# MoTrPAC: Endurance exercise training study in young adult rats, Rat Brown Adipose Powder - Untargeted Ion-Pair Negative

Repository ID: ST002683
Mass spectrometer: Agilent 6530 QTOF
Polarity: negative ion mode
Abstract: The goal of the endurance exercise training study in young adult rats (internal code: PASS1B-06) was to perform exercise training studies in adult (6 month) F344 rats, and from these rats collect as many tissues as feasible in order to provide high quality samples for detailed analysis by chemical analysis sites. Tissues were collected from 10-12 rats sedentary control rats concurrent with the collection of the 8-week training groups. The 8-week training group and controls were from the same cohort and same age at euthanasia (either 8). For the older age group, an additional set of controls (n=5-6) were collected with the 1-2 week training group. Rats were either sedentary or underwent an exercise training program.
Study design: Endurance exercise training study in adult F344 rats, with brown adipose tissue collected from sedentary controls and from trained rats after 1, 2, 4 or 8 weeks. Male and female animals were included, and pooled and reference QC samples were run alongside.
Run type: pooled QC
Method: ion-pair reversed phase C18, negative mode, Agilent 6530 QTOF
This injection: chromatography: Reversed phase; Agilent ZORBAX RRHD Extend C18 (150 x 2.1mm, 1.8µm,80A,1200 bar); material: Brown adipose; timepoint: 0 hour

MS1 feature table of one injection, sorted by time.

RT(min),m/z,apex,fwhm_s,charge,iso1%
14.34,1082.007,3.1e3,38,-,-
14.34,1044.003,3.1e3,33,-,-
14.34,1126.014,3.0e3,27,-,-
14.34,971.998,2.9e3,37,-,-
14.34,991.998,2.9e3,29,-,-
14.34,293.199,2.8e3,6,-,-
14.34,948.994,2.2e3,12,1,95
14.35,1118.007,3.5e3,40,-,-
14.35,1068.004,3.5e3,41,-,-
14.35,1188.009,3.4e3,43,-,-
14.35,1008.000,3.1e3,41,-,-
14.35,985.997,3.1e3,40,-,-
14.35,995.993,3.0e3,18,-,-
14.35,744.925,2.7e3,5,-,-
14.35,941.999,2.3e3,29,-,-
14.35,937.989,2.2e3,30,-,-
14.35,926.987,2.0e3,33,-,-
14.35,126.982,1.8e3,24,-,-
14.37,1050.007,3.4e3,42,-,-
14.37,1030.002,3.3e3,39,-,-
14.37,954.000,3.3e3,32,-,-
14.37,1096.006,3.3e3,42,-,-
14.37,1078.001,3.3e3,38,-,-
14.37,1198.011,3.2e3,45,-,-
14.37,1120.006,3.2e3,30,-,-
14.37,1098.004,3.2e3,28,-,-
14.37,1063.998,3.1e3,45,-,-
14.37,1010.000,3.1e3,38,-,-
14.37,965.996,3.0e3,28,-,-
14.37,498.274,2.9e3,20,-,-
14.37,959.998,2.9e3,42,-,-
14.37,1016.001,2.9e3,35,-,-
14.37,989.999,2.8e3,46,-,-
14.37,1005.997,2.7e3,42,-,-
14.37,945.995,2.5e3,34,-,-
14.37,774.983,2.3e3,7,-,-
14.37,909.993,2.1e3,30,-,-
14.37,901.990,2.1e3,18,-,-
14.37,390.296,2.0e3,38,-,-
14.37,908.988,1.8e3,27,-,-
14.37,497.289,1.7e3,11,-,-
14.39,435.085,4.3e3,4,-,-
14.39,1034.002,3.7e3,34,-,-
14.39,1160.011,3.7e3,29,-,-
14.39,1148.008,3.4e3,42,-,-
14.39,1178.011,3.4e3,41,-,-
14.39,1180.012,3.4e3,38,-,-
14.39,1032.003,3.3e3,41,-,-
14.39,1164.009,3.3e3,35,-,-
14.39,1158.009,3.2e3,39,-,-
14.39,1162.009,3.2e3,39,-,-
14.39,1026.003,3.2e3,21,-,-
14.39,520.058,3.1e3,5,-,-
14.39,1028.000,3.0e3,33,-,-
14.39,933.997,2.6e3,36,-,-
14.39,1018.004,2.6e3,41,-,-
14.39,307.146,2.6e3,4,-,-
14.39,951.994,2.6e3,24,-,-
14.39,690.004,2.5e3,4,-,-
14.39,943.992,2.3e3,22,-,-
14.39,931.994,2.2e3,28,-,-
14.39,917.988,2.1e3,25,-,-
14.39,485.258,1.9e3,31,-,-
14.39,958.990,1.9e3,20,-,-
14.40,983.965,5.6e3,49,-,-
14.40,440.142,5.2e3,6,1,33
14.40,309.140,4.6e3,13,-,-
14.40,1124.000,3.9e3,42,-,-
14.40,1150.009,3.7e3,38,-,-
14.40,1132.012,3.5e3,41,-,-
14.40,1136.008,3.5e3,28,-,-
14.40,1176.009,3.3e3,24,-,-
14.40,975.995,3.3e3,40,-,-
14.40,993.997,3.2e3,39,-,-
14.40,977.992,3.1e3,31,-,-
14.40,987.995,3.0e3,37,-,-
14.40,280.146,3.0e3,29,-,-
14.40,998.000,2.9e3,39,-,-
14.40,961.994,2.7e3,28,-,-
14.40,1090.997,2.6e3,19,-,-
14.40,573.290,2.4e3,38,-,-
14.40,859.968,2.4e3,8,-,-
14.40,639.038,2.2e3,9,-,-
14.40,567.293,2.2e3,5,-,-
14.40,929.994,2.2e3,32,-,-
14.40,942.991,2.0e3,22,-,-
14.40,897.989,1.9e3,27,-,-
14.42,1174.010,3.4e3,23,-,-
14.42,1076.000,3.4e3,27,-,-
14.42,1052.001,3.3e3,43,-,-
14.42,1114.005,3.2e3,35,-,-
14.42,1172.010,3.1e3,44,-,-
14.42,1087.999,3.1e3,23,-,-
14.42,1023.996,3.1e3,24,-,-
14.42,1194.011,3.0e3,39,-,-
14.42,1019.999,3.0e3,40,-,-
14.42,981.990,2.9e3,40,-,-
14.42,298.233,2.6e3,9,-,-
14.42,1160.002,2.6e3,24,-,-
14.42,1188.157,2.3e3,12,-,-
